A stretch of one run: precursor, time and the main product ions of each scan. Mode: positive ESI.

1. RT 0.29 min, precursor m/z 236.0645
- main peaks [>10%]: 148.990, 162.022, 177.048, 236.065
- other peaks [<10%]: 85.002, 86.034, 163.023, 164.022, 178.051, 182.063, 192.070

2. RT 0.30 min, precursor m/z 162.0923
- main peaks [>10%]: 85.002, 102.066, 103.014, 162.092
- other peaks [<10%]: 103.071

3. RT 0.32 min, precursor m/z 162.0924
- main peaks [>10%]: 85.001, 102.066, 103.014, 162.092
- other peaks [<10%]: 70.037, 84.017, 98.033, 103.069, 104.017

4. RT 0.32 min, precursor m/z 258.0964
- main peaks [>10%]: 86.069, 98.959, 104.082, 124.016, 124.977, 166.043, 184.055
- other peaks [<10%]: 258.096

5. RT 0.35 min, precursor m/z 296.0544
- main peaks [>10%]: 72.051, 86.069, 104.082, 118.062, 120.057, 123.033, 124.016, 124.976, 130.027, 132.080, 136.040, 166.067, 184.055, 212.112, 230.122, 236.979, 258.119
- other peaks [<10%]: 85.000, 97.002, 116.044, 121.062, 276.130

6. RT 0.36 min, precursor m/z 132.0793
- main peaks [>10%]: 70.036, 84.017, 86.069, 130.100
- other peaks [<10%]: 69.041, 70.984, 71.021, 77.010, 82.018, 84.054, 85.002, 85.019, 85.038, 87.074, 103.030, 111.997, 119.010

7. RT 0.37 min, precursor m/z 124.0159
- main peaks [>10%]: 78.006, 79.012, 80.022, 96.019, 124.016
- other peaks [<10%]: 81.025, 106.005

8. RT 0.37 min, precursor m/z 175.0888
- main peaks [>10%]: 70.036, 112.051, 128.084, 130.043, 130.100
- other peaks [<10%]: 71.037, 84.054, 87.016, 94.998, 98.034, 110.073, 116.047

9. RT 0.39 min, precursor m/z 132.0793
- main peaks [>10%]: 69.041, 84.018, 86.069, 119.013
- other peaks [<10%]: 70.036, 77.010, 87.073, 103.028, 130.099

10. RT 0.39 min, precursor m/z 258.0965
- main peaks [>10%]: 86.069, 98.958, 104.082, 124.016, 124.977, 166.043, 184.055
- other peaks [<10%]: 132.079, 258.097

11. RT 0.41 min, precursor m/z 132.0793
- main peaks [>10%]: 86.069, 103.029, 105.020
- other peaks [<10%]: 69.042, 70.037, 77.010, 84.016, 87.074

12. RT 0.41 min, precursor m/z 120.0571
- main peaks [>10%]: 77.011, 91.027, 95.023, 102.020, 103.029, 104.032, 105.020, 120.058
- other peaks [<10%]: 78.014, 92.032, 118.041

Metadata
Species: Polyozellus atrolazulins
Mass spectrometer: impact HD
Material: mushroom fruiting body tissue
Setting: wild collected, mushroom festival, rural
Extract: methanol
Data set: Mount Pisgah Mushrooms 2019 Samples
